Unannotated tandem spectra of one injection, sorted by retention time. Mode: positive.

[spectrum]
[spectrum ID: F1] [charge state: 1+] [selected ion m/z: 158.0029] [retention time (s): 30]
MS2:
125.0025(1.000)
97.0077(0.445)
106.9920(0.407)
78.9972(0.085)
148.0185(0.021)

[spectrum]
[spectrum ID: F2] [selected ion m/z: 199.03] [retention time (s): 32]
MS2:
125.0026(1.000)
106.9920(0.414)
158.0031(0.389)
176.0135(0.246)
97.0077(0.196)
78.9972(0.039)
148.0186(0.020)

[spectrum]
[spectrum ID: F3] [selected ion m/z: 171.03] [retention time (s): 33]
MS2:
148.0186(1.000)
97.0077(0.875)
130.0080(0.583)
120.0237(0.495)
78.9973(0.131)
102.0130(0.036)

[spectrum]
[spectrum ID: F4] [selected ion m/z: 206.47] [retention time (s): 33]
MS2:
203.9717(1.000)
198.9794(0.569)
184.9820(0.378)
179.9898(0.159)
189.9742(0.101)
194.9664(0.095)
193.9871(0.077)
170.9844(0.074)
175.9762(0.038)
196.9323(0.036)
185.9875(0.029)
161.9787(0.022)

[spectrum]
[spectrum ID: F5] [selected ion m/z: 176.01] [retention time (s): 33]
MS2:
125.0023(1.000)
106.9918(0.655)
97.0075(0.330)
158.0027(0.311)
78.9971(0.083)
176.0132(0.043)
148.0182(0.042)
130.0076(0.035)

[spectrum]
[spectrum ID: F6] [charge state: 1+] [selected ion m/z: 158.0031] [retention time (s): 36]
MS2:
125.0026(1.000)
106.9920(0.467)
97.0077(0.418)
78.9973(0.106)
158.0031(0.022)

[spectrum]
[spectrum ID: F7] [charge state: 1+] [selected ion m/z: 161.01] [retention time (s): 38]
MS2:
137.9899(1.000)
120.0237(0.432)
97.0078(0.198)
138.0341(0.068)
102.0131(0.038)
78.9973(0.036)

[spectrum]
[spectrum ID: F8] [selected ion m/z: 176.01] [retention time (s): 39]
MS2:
125.0026(1.000)
106.9920(0.359)
97.0077(0.251)
158.0031(0.218)
176.0135(0.155)
148.0186(0.041)
78.9972(0.037)

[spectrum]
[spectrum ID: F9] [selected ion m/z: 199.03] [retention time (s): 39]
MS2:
125.0026(1.000)
158.0031(0.431)
106.9920(0.385)
176.0136(0.286)
97.0077(0.187)
78.9972(0.033)
148.0186(0.023)

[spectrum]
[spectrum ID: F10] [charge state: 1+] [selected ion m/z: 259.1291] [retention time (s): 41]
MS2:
259.1283(1.000)
212.9325(0.739)
240.9274(0.250)
247.9586(0.217)
244.1056(0.216)
256.9641(0.187)
230.9432(0.155)
184.0846(0.118)
194.9660(0.083)
213.0872(0.072)
212.0796(0.043)
223.1084(0.038)
226.9480(0.037)
222.9613(0.033)
184.9379(0.032)
233.9602(0.030)
202.9474(0.025)
199.9117(0.025)
244.9545(0.024)
242.9657(0.021)
185.0929(0.020)
228.9696(0.017)

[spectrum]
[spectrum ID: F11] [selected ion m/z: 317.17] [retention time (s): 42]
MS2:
245.1134(1.000)
302.9461(0.284)
317.1718(0.186)
222.9614(0.174)
186.1001(0.092)
230.0900(0.082)
282.9405(0.081)
273.9346(0.055)
274.9508(0.054)
236.9766(0.054)
240.9714(0.047)
291.9444(0.042)
258.9572(0.035)
178.9714(0.028)
209.0926(0.022)
254.9879(0.020)

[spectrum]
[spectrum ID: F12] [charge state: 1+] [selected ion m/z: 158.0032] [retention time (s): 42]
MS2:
125.0023(1.000)
106.9918(0.646)
97.0075(0.488)
78.9971(0.157)
158.0028(0.024)

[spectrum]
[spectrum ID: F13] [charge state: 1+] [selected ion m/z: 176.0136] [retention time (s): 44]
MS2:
125.0025(1.000)
106.9919(0.407)
97.0076(0.261)
158.0029(0.231)
176.0134(0.135)
78.9972(0.047)
148.0185(0.043)
130.0078(0.023)

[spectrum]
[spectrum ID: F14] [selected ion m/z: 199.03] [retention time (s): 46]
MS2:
125.0026(1.000)
158.0031(0.431)
106.9920(0.392)
176.0136(0.291)
97.0077(0.185)
78.9972(0.033)
184.9693(0.030)
148.0186(0.023)

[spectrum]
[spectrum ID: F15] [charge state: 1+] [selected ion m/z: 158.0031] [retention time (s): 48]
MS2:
125.0024(1.000)
106.9919(0.617)
97.0076(0.448)
78.9972(0.150)
158.0029(0.022)

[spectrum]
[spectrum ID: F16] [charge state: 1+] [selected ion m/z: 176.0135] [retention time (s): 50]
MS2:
125.0025(1.000)
106.9919(0.417)
97.0076(0.272)
158.0029(0.232)
176.0134(0.143)
78.9972(0.052)
148.0185(0.041)
130.0078(0.021)

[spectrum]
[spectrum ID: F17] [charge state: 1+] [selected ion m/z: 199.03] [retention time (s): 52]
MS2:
125.0026(1.000)
158.0031(0.419)
106.9920(0.393)
176.0136(0.276)
97.0077(0.187)
78.9973(0.032)
148.0186(0.021)

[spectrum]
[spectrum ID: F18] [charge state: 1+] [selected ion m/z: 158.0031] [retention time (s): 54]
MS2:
125.0023(1.000)
106.9918(0.576)
97.0075(0.436)
78.9971(0.131)
158.0028(0.023)

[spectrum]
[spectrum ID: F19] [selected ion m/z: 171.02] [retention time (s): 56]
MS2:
148.0186(1.000)
97.0077(0.805)
130.0081(0.561)
120.0237(0.467)
147.0234(0.107)
78.9973(0.095)
171.0232(0.095)
133.0077(0.059)
102.0130(0.033)
161.0390(0.025)

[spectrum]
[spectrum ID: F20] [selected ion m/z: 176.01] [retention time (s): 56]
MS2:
125.0025(1.000)
106.9919(0.408)
97.0076(0.263)
158.0029(0.238)
176.0134(0.140)
78.9972(0.052)
148.0185(0.043)
130.0078(0.022)

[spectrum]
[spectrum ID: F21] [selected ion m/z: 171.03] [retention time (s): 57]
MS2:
148.0187(1.000)
97.0077(0.741)
130.0081(0.549)
120.0237(0.438)
78.9973(0.086)
147.0235(0.055)
133.0077(0.043)
102.0131(0.029)

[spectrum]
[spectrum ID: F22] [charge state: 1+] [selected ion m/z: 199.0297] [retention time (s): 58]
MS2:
125.0026(1.000)
158.0031(0.456)
106.9920(0.391)
176.0136(0.292)
97.0077(0.184)
78.9972(0.037)
148.0187(0.021)

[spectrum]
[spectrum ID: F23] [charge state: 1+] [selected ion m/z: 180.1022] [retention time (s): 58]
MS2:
180.1019(1.000)
174.9852(0.831)
156.9872(0.218)
121.0886(0.059)
156.9745(0.049)
86.0966(0.045)
162.0915(0.034)
150.0775(0.032)
120.0809(0.031)
101.0598(0.029)
157.0109(0.023)
152.0704(0.018)

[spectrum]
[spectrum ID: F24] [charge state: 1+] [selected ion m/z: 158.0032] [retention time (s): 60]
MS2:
125.0023(1.000)
106.9918(0.588)
97.0075(0.484)
78.9971(0.134)
158.0028(0.023)

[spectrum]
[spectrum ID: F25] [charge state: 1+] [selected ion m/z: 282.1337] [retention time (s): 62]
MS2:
282.1338(1.000)
236.1284(0.255)
178.0865(0.146)
224.0922(0.122)
194.1176(0.099)
151.0756(0.091)
149.0963(0.068)
235.9928(0.061)
222.9616(0.057)
191.1068(0.055)
136.0621(0.052)
240.1230(0.052)
132.1022(0.033)
254.0029(0.033)
160.0761(0.032)
264.1224(0.029)
263.9870(0.027)
222.1130(0.026)
241.0657(0.026)
176.1073(0.024)
107.0858(0.022)
105.0700(0.022)

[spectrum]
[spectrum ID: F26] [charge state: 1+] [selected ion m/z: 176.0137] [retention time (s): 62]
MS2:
125.0025(1.000)
106.9919(0.408)
97.0076(0.261)
158.0029(0.236)
176.0134(0.144)
78.9972(0.053)
148.0185(0.044)
130.0078(0.023)

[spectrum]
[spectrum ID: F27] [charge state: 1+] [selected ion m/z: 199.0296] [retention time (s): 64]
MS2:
125.0026(1.000)
158.0031(0.449)
106.9920(0.396)
176.0135(0.287)
97.0077(0.186)
78.9972(0.032)
148.0186(0.023)

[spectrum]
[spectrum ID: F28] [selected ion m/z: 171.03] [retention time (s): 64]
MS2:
148.0186(1.000)
97.0077(0.735)
130.0081(0.547)
120.0237(0.434)
78.9973(0.083)
102.0130(0.032)
140.1071(0.030)

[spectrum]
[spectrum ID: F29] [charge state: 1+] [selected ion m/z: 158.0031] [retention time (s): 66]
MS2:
125.0024(1.000)
106.9918(0.561)
97.0076(0.461)
78.9971(0.129)
158.0028(0.024)

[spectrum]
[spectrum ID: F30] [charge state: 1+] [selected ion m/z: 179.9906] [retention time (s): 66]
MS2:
174.9852(1.000)
156.9872(0.229)
162.0916(0.064)
156.9747(0.051)

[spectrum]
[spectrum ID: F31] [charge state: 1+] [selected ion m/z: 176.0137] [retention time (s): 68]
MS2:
125.0025(1.000)
106.9919(0.393)
97.0076(0.256)
158.0029(0.240)
176.0134(0.153)
78.9972(0.050)
148.0185(0.044)
130.0078(0.023)

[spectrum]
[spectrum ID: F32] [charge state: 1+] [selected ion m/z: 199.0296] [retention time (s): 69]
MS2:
125.0026(1.000)
158.0031(0.444)
106.9920(0.400)
176.0136(0.295)
97.0077(0.193)
78.9972(0.034)
148.0186(0.022)

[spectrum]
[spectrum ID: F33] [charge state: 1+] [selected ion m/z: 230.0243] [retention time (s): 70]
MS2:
207.0083(1.000)
139.0183(0.329)
121.0077(0.171)
111.0234(0.135)
179.0133(0.091)
188.9976(0.051)
163.0183(0.033)
192.9925(0.026)
97.0077(0.025)
164.9976(0.022)
230.0242(0.020)

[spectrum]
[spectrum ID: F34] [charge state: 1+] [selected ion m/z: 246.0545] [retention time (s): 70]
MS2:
246.0546(1.000)
200.0491(0.568)
138.1028(0.278)
95.0605(0.164)
111.0554(0.120)
97.0761(0.053)
152.0819(0.051)
109.0762(0.046)
222.9325(0.043)
218.0599(0.041)
127.0392(0.029)
135.0792(0.026)
205.0299(0.026)
159.0225(0.020)
94.0288(0.019)
88.0394(0.018)
223.0387(0.018)
136.0871(0.016)
187.1037(0.014)
161.0396(0.014)
147.0846(0.013)
222.9618(0.013)

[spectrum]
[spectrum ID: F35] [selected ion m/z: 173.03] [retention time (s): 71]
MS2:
150.0144(1.000)
122.0194(0.636)
132.0037(0.198)
99.0034(0.108)
149.9407(0.061)
97.0077(0.030)
90.9033(0.021)

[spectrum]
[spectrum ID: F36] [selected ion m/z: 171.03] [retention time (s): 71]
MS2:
148.0186(1.000)
97.0077(0.748)
130.0081(0.569)
120.0237(0.437)
78.9973(0.085)
102.0130(0.027)

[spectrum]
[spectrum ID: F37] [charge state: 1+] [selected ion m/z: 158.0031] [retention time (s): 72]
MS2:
125.0024(1.000)
106.9918(0.519)
97.0075(0.436)
78.9971(0.105)
158.0028(0.022)

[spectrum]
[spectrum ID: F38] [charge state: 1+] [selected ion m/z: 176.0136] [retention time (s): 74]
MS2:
125.0025(1.000)
106.9919(0.402)
97.0076(0.262)
158.0029(0.241)
176.0134(0.150)
78.9972(0.051)
148.0185(0.042)
130.0078(0.020)

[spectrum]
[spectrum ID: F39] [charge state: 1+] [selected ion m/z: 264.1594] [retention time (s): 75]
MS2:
264.1596(1.000)
222.9614(0.646)
240.9719(0.155)
178.9713(0.091)
144.0658(0.069)
235.9929(0.049)
201.1235(0.038)
254.0036(0.030)
202.1261(0.028)
192.0028(0.028)
247.9590(0.026)
256.9633(0.023)
194.9667(0.023)
196.0967(0.020)
186.1003(0.014)

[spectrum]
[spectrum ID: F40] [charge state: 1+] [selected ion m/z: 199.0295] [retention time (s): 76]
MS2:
125.0026(1.000)
158.0031(0.443)
106.9920(0.389)
176.0136(0.295)
97.0077(0.181)
78.9972(0.032)
148.0186(0.022)

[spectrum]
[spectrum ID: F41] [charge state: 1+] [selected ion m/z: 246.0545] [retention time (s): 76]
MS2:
246.0546(1.000)
200.0490(0.530)
138.1027(0.268)
95.0605(0.160)
111.0554(0.116)
205.0290(0.076)
152.0821(0.053)
97.0761(0.043)
223.0400(0.039)
218.0599(0.035)
109.0762(0.034)
161.0394(0.031)
159.0229(0.029)
222.9323(0.025)
135.0791(0.024)
179.0495(0.020)
94.0288(0.018)
88.0395(0.015)
177.0341(0.013)
136.0871(0.012)

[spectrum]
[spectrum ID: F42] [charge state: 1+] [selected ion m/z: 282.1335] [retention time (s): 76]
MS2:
282.1340(1.000)
236.1284(0.247)
178.0864(0.145)
224.0923(0.133)
194.1176(0.106)
149.0964(0.082)
151.0757(0.081)
240.1235(0.056)
191.1064(0.056)
235.9919(0.048)
222.9617(0.042)
150.0778(0.034)
120.0809(0.030)
218.1177(0.028)
222.1126(0.028)
212.9317(0.027)
254.0033(0.027)
264.1248(0.024)
132.0810(0.024)
176.1073(0.023)
131.0856(0.022)
121.0844(0.021)

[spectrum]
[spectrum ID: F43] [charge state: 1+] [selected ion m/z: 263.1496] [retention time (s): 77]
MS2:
201.1236(1.000)
186.1001(0.404)
245.1114(0.088)
228.0871(0.082)
251.1395(0.065)
248.1513(0.054)
235.1441(0.043)
137.0713(0.043)
233.1288(0.036)
163.0181(0.036)
202.1258(0.036)
246.1133(0.030)
245.0912(0.026)
100.0393(0.026)
184.0977(0.025)
185.0926(0.025)
95.0491(0.024)
175.0183(0.024)
165.1028(0.024)
182.0814(0.022)
177.0343(0.022)
189.0339(0.021)

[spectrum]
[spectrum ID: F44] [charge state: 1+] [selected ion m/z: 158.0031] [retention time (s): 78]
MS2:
125.0023(1.000)
106.9918(0.526)
97.0075(0.463)
78.9971(0.114)
158.0028(0.023)

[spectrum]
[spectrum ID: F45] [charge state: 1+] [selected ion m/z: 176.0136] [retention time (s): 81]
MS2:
125.0025(1.000)
106.9920(0.393)
97.0076(0.258)
158.0030(0.234)
176.0135(0.149)
78.9972(0.048)
148.0185(0.041)
130.0079(0.022)

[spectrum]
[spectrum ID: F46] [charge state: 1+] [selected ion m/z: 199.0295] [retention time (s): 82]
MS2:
125.0026(1.000)
158.0031(0.433)
106.9920(0.389)
176.0136(0.290)
97.0077(0.181)
78.9972(0.032)
188.9732(0.023)
148.0186(0.021)

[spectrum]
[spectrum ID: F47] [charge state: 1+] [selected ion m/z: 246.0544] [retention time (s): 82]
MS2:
246.0546(1.000)
200.0491(0.567)
138.1028(0.280)
95.0605(0.161)
111.0555(0.108)
152.0821(0.061)
222.9321(0.058)
109.0762(0.045)
97.0762(0.044)
218.0606(0.035)
135.0791(0.029)
88.0395(0.025)
159.0229(0.022)
205.0290(0.019)
182.1005(0.017)
187.1035(0.016)
94.0288(0.016)
136.0867(0.014)

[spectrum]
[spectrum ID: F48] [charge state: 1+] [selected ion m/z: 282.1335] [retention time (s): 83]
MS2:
282.1339(1.000)
236.1285(0.300)
120.0809(0.137)
178.0865(0.128)
224.0923(0.114)
194.1175(0.103)
151.0756(0.081)
149.0962(0.076)
240.1231(0.054)
235.9937(0.048)
191.1066(0.047)
254.0600(0.043)
222.9619(0.041)
236.0506(0.040)
152.1068(0.040)
254.0048(0.034)
222.1122(0.030)
218.1185(0.029)
160.0762(0.029)
105.0700(0.027)
121.0843(0.026)
132.0808(0.024)

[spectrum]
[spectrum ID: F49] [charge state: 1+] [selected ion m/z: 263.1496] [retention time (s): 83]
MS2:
201.1236(1.000)
186.1003(0.391)
228.0867(0.076)
251.1390(0.072)
248.1522(0.057)
235.1438(0.050)
137.0710(0.037)
202.1265(0.036)
233.1291(0.036)
165.1025(0.026)
100.0394(0.021)
163.0181(0.020)
184.0971(0.020)
154.0866(0.020)

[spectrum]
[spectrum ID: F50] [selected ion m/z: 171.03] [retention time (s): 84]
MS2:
148.0187(1.000)
97.0077(0.732)
130.0081(0.556)
120.0237(0.414)
78.9973(0.081)
102.0130(0.026)
89.0711(0.024)

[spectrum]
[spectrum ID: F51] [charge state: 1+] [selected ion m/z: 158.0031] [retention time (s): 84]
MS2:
125.0023(1.000)
106.9918(0.517)
97.0075(0.458)
78.9971(0.118)
158.0028(0.022)

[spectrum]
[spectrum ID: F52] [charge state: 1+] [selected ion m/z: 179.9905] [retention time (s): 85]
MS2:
174.9852(1.000)
156.9872(0.123)
162.0915(0.105)
156.9745(0.051)
134.0965(0.037)

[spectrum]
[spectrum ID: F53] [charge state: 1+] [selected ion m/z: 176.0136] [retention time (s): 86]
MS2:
125.0025(1.000)
106.9920(0.387)
97.0077(0.256)
158.0030(0.243)
176.0135(0.157)
78.9972(0.047)
148.0186(0.043)
130.0079(0.021)

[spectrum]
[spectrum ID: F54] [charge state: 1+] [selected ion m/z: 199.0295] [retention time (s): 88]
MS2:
125.0026(1.000)
158.0031(0.451)
106.9920(0.391)
176.0135(0.299)
97.0077(0.182)
78.9972(0.028)
188.9732(0.023)
148.0186(0.021)
175.9844(0.020)

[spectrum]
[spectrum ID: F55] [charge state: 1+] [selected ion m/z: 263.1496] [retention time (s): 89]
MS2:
201.1236(1.000)
186.1002(0.372)
228.0869(0.071)
248.1525(0.057)
251.1388(0.056)
235.1435(0.045)
202.1263(0.043)
137.0708(0.034)
189.0337(0.030)
233.1279(0.027)
122.0784(0.027)
154.0866(0.024)
98.0964(0.024)
165.1025(0.024)
163.0182(0.023)
245.0918(0.021)

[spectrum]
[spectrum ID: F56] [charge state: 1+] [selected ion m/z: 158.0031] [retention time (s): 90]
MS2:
125.0024(1.000)
106.9919(0.503)
97.0076(0.451)
78.9972(0.107)
158.0028(0.022)

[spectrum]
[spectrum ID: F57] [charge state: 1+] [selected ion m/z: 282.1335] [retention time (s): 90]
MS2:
282.1340(1.000)
236.1283(0.275)
152.1072(0.139)
178.0866(0.131)
224.0923(0.103)
194.1177(0.097)
151.0757(0.082)
149.0962(0.081)
191.1069(0.058)
235.9933(0.055)
240.1235(0.053)
222.9619(0.053)
120.0811(0.050)
264.1208(0.045)
105.0697(0.033)
254.0031(0.030)
218.1186(0.029)
160.0760(0.029)
132.0811(0.027)
134.0963(0.022)
254.0607(0.021)
126.0551(0.021)

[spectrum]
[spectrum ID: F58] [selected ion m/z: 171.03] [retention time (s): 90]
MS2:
148.0186(1.000)
97.0077(0.733)
130.0081(0.550)
120.0237(0.411)
78.9973(0.086)
102.0131(0.025)
89.0711(0.023)

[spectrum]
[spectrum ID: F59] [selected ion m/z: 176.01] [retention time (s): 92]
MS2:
125.0025(1.000)
106.9919(0.388)
97.0076(0.251)
158.0030(0.242)
176.0135(0.158)
78.9972(0.047)
148.0185(0.043)
130.0079(0.021)

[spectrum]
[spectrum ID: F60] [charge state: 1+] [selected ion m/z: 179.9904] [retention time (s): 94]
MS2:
174.9851(1.000)
156.9871(0.135)
134.0965(0.065)
156.9746(0.054)
148.0758(0.043)
162.0910(0.028)
121.0651(0.023)
91.0542(0.022)

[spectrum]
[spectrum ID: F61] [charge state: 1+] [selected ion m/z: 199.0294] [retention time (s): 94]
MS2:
125.0026(1.000)
158.0031(0.463)
106.9920(0.385)
176.0135(0.309)
97.0077(0.188)
78.9972(0.033)
188.9732(0.027)
175.9846(0.023)
148.0186(0.020)

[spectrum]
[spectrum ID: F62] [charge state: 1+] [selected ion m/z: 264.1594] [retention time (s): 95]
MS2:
264.1595(1.000)
222.9615(0.395)
196.0971(0.148)
240.9718(0.094)
178.9715(0.063)
235.9926(0.035)
181.1465(0.029)
254.0033(0.018)
180.1378(0.016)
192.0027(0.015)
194.9654(0.015)
247.9577(0.013)
246.1114(0.013)
236.1290(0.010)
82.0655(0.010)
166.9714(0.009)
246.1494(0.009)
256.9637(0.008)

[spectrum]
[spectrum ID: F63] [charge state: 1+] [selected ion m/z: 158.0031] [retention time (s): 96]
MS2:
125.0024(1.000)
106.9918(0.502)
97.0075(0.442)
78.9971(0.106)
158.0028(0.020)

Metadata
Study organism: Pseudonitzschia
Mass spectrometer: Q-Exactive
Material: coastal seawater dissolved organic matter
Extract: unfiltered
Setting: coastal seawater site
Dataset: Pseudonitzschia Metabolomes
Keywords: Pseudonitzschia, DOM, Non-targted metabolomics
